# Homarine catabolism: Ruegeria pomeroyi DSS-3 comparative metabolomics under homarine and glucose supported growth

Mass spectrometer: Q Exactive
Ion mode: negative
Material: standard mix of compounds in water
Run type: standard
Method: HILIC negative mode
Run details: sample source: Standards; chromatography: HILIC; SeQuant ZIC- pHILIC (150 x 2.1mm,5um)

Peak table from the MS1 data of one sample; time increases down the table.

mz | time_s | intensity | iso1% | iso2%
101.0762 | 349 | 1.9e5 | - | -
210.0591 | 349 | 7.4e4 | - | -
310.9022 | 350 | 2.3e5 | - | -
101.0776 | 350 | 1.5e5 | - | -
238.1277 | 350 | 9.5e4 | - | -
119.0340 | 350 | 8.5e4 | - | -
63.9995 | 351 | 7.6e4 | - | -
239.1399 | 352 | 1.3e5 | - | -
336.3274 | 352 | 1.2e5 | - | -
140.9851 | 352 | 7.7e4 | - | -
232.9244 | 353 | 3.3e5 | - | -
147.0482 | 353 | 6.4e4 | - | -
61.0170 | 354 | 2.5e5 | - | -
292.8916 | 354 | 1.5e5 | - | -
311.9019 | 354 | 6.3e4 | - | -
155.9461 | 356 | 8.4e4 | - | -
166.0497 | 356 | 8.3e4 | - | -
170.9961 | 356 | 8.0e4 | - | -
61.0014 | 356 | 2.2e5 | - | -
171.1382 | 357 | 1.0e5 | - | -
202.0729 | 357 | 7.3e4 | - | -
78.9176 | 357 | 5.8e4 | - | -
156.9956 | 357 | 5.7e4 | - | -
198.0779 | 358 | 9.1e4 | - | -
61.0267 | 358 | 6.0e4 | - | -
157.0510 | 359 | 2.3e5 | - | -
186.0778 | 359 | 1.7e5 | - | -
162.0665 | 359 | 1.2e5 | - | -
116.0243 | 359 | 9.7e4 | - | -
305.1243 | 359 | 9.0e4 | - | -
165.0773 | 359 | 6.4e4 | - | -
148.0507 | 360 | 2.2e5 | - | -
135.0666 | 360 | 1.3e5 | - | -
67.0289 | 360 | 1.1e5 | - | -
149.0459 | 360 | 9.8e4 | - | -
177.0774 | 360 | 9.5e4 | - | -
134.0713 | 360 | 9.1e4 | - | -
162.0777 | 360 | 8.6e4 | - | -
120.0556 | 361 | 4.0e5 | - | -
146.0714 | 361 | 1.3e5 | - | -
189.0774 | 361 | 1.1e5 | - | -
138.0186 | 361 | 1.0e5 | - | -
172.0621 | 361 | 1.0e5 | - | -
248.0799 | 361 | 8.1e4 | - | -
125.0344 | 361 | 7.7e4 | - | -
221.1544 | 362 | 1.2e5 | - | -
89.0133 | 362 | 7.3e4 | - | -
140.9851 | 362 | 6.8e4 | - | -
152.0456 | 362 | 5.3e4 | - | -
69.0082 | 363 | 6.9e4 | - | -
133.0397 | 363 | 6.3e4 | - | -
61.0165 | 364 | 2.0e5 | - | -
76.0109 | 364 | 7.1e4 | - | -
123.9010 | 365 | 8.3e4 | - | -
80.0105 | 366 | 5.8e4 | - | -
169.0975 | 367 | 7.8e4 | - | -
61.0140 | 370 | 7.4e4 | - | -
107.0370 | 370 | 6.6e4 | - | -
325.1843 | 370 | 6.5e4 | - | -
135.9440 | 370 | 5.8e4 | - | -
101.0596 | 372 | 1.9e5 | - | -
213.0736 | 372 | 1.6e5 | - | -
168.0493 | 372 | 8.9e4 | - | -
134.0714 | 372 | 8.2e4 | - | -
96.9589 | 372 | 7.0e4 | - | -
108.9951 | 373 | 1.3e5 | - | -
61.9981 | 374 | 1.2e5 | - | -
406.9523 | 374 | 1.7e5 | - | -
104.0452 | 374 | 7.8e4 | - | -
328.9751 | 375 | 3.5e5 | - | -
129.0910 | 375 | 1.1e5 | - | -
123.9539 | 375 | 6.9e4 | - | -
311.0269 | 376 | 9.3e4 | - | -
69.0082 | 377 | 1.3e5 | - | -
367.0040 | 378 | 9.4e4 | - | -
211.9995 | 378 | 7.0e4 | - | -
226.8829 | 379 | 8.6e4 | - | -
79.9561 | 379 | 5.6e4 | - | -
108.0555 | 380 | 1.5e5 | - | -
82.0479 | 380 | 1.1e5 | - | -
121.0396 | 380 | 1.1e5 | - | -
61.0261 | 380 | 8.9e4 | - | -
61.0166 | 381 | 2.2e5 | - | -
345.9726 | 381 | 1.8e5 | - | -
423.9503 | 381 | 8.5e4 | - | -
172.1335 | 381 | 6.6e4 | - | -
292.1918 | 382 | 6.6e4 | - | -
107.0432 | 383 | 3.6e5 | - | -
133.0509 | 383 | 3.5e5 | - | -
118.0399 | 383 | 3.3e5 | - | -
131.0353 | 383 | 3.1e5 | - | -
105.0447 | 383 | 3.0e5 | - | -
171.0667 | 383 | 2.6e5 | - | -
186.0779 | 383 | 2.1e5 | - | -
144.0557 | 383 | 1.6e5 | - | -
119.0603 | 383 | 1.2e5 | - | -
125.0345 | 383 | 1.2e5 | - | -
172.0621 | 383 | 9.7e4 | - | -
162.0777 | 383 | 9.2e4 | - | -
116.0242 | 383 | 9.0e4 | - | -
187.0617 | 383 | 8.7e4 | - | -
137.0345 | 383 | 6.4e4 | - | -
165.0187 | 383 | 6.1e4 | - | -
61.0360 | 384 | 1.0e5 | - | -
112.0157 | 385 | 7.4e4 | - | -
130.0400 | 386 | 3.1e5 | - | -
96.0078 | 386 | 9.7e4 | - | -
123.9009 | 386 | 8.0e4 | - | -
104.0453 | 386 | 7.2e4 | - | -
123.9585 | 386 | 6.7e4 | - | -
121.0508 | 388 | 3.3e5 | - | -
198.0779 | 388 | 9.5e4 | - | -
123.0189 | 388 | 7.7e4 | - | -
115.0389 | 388 | 6.7e4 | - | -
123.9123 | 388 | 5.0e4 | - | -
61.0165 | 389 | 2.5e5 | - | -
102.9836 | 389 | 9.5e4 | - | -
102.0295 | 389 | 7.1e4 | - | -
281.2490 | 389 | 6.5e4 | - | -
61.0174 | 390 | 1.4e5 | - | -
165.0773 | 390 | 8.3e4 | - | -
216.1237 | 390 | 7.4e4 | - | -
68.0130 | 392 | 3.9e5 | - | -
163.0617 | 392 | 2.7e5 | - | -
134.0714 | 392 | 1.4e5 | - | -
177.0774 | 392 | 1.2e5 | - | -
175.0617 | 392 | 1.2e5 | - | -
169.0975 | 392 | 8.2e4 | - | -
84.0443 | 392 | 4.8e4 | - | -
226.8777 | 394 | 7.7e4 | - | -
379.9779 | 397 | 1.0e5 | - | -
61.0361 | 397 | 8.2e4 | - | -
92.0493 | 397 | 8.1e4 | - | -
311.1688 | 397 | 4.6e4 | - | -
69.0082 | 398 | 1.2e5 | - | -
129.0546 | 399 | 6.7e4 | - | -
114.9335 | 399 | 6.3e4 | - | -
302.0005 | 400 | 3.6e5 | - | -
131.0352 | 400 | 2.2e5 | - | -
144.0557 | 400 | 1.2e5 | - | -
133.0509 | 400 | 2.2e5 | - | -
157.0510 | 400 | 1.8e5 | - | -
119.0603 | 400 | 9.8e4 | - | -
292.1919 | 400 | 5.4e4 | - | -
160.0508 | 400 | 4.8e4 | - | -
68.0130 | 401 | 3.4e5 | - | -
163.0617 | 401 | 2.0e5 | - | -
67.0289 | 401 | 9.8e4 | - | -
150.0163 | 401 | 9.7e4 | - | -
134.0713 | 401 | 8.1e4 | - | -
66.0085 | 402 | 1.6e5 | - | -
74.0235 | 402 | 1.5e5 | - | -
108.0192 | 402 | 1.1e5 | - | -
189.0774 | 402 | 1.0e5 | - | -
185.0823 | 403 | 6.3e4 | - | -
126.0298 | 403 | 4.9e4 | - | -
61.0260 | 404 | 4.8e4 | - | -
126.9039 | 405 | 4.7e4 | - | -
116.0342 | 406 | 1.6e5 | - | -
135.9700 | 406 | 4.3e4 | - | -
61.0167 | 407 | 3.1e5 | - | -
227.2013 | 407 | 1.0e5 | - | -
174.9613 | 407 | 6.2e4 | - | -
313.9312 | 408 | 1.1e5 | - | -
61.0359 | 408 | 1.0e5 | - | -
233.9239 | 410 | 6.7e4 | - | -
194.9393 | 411 | 1.2e5 | - | -
286.9121 | 411 | 4.9e4 | - | -
320.0111 | 412 | 1.7e5 | - | -
292.8916 | 412 | 1.5e5 | - | -
87.0075 | 412 | 5.7e4 | - | -
366.0352 | 412 | 4.4e4 | - | -
210.0590 | 413 | 1.2e5 | - | -
208.9342 | 413 | 7.4e4 | - | -
135.0554 | 413 | 5.7e4 | - | -
332.8840 | 413 | 3.6e4 | - | -
232.9244 | 414 | 3.9e5 | - | -
156.9433 | 414 | 8.1e4 | - | -
397.9883 | 414 | 8.0e4 | - | -
69.0082 | 414 | 7.2e4 | - | -
157.0112 | 414 | 5.6e4 | - | -
310.9021 | 415 | 2.5e5 | 22 | -
61.0029 | 416 | 9.4e4 | - | -
114.9351 | 416 | 5.2e4 | - | -
113.0345 | 416 | 4.8e4 | - | -
76.0109 | 416 | 4.6e4 | - | -
161.0824 | 417 | 6.8e4 | - | -
160.0620 | 417 | 5.5e4 | - | -
115.0026 | 417 | 4.0e4 | - | -
140.0456 | 417 | 3.7e4 | - | -
238.1278 | 417 | 3.6e4 | - | -
97.0395 | 418 | 1.1e5 | - | -
76.9868 | 418 | 6.4e4 | - | -
110.0429 | 418 | 4.7e4 | - | -
84.0272 | 418 | 3.8e4 | - | -
98.0348 | 418 | 3.2e4 | - | -
216.0887 | 418 | 3.2e4 | - | -
107.0239 | 418 | 1.6e5 | - | -
165.0773 | 418 | 5.1e4 | - | -
322.0089 | 419 | 2.0e5 | - | -
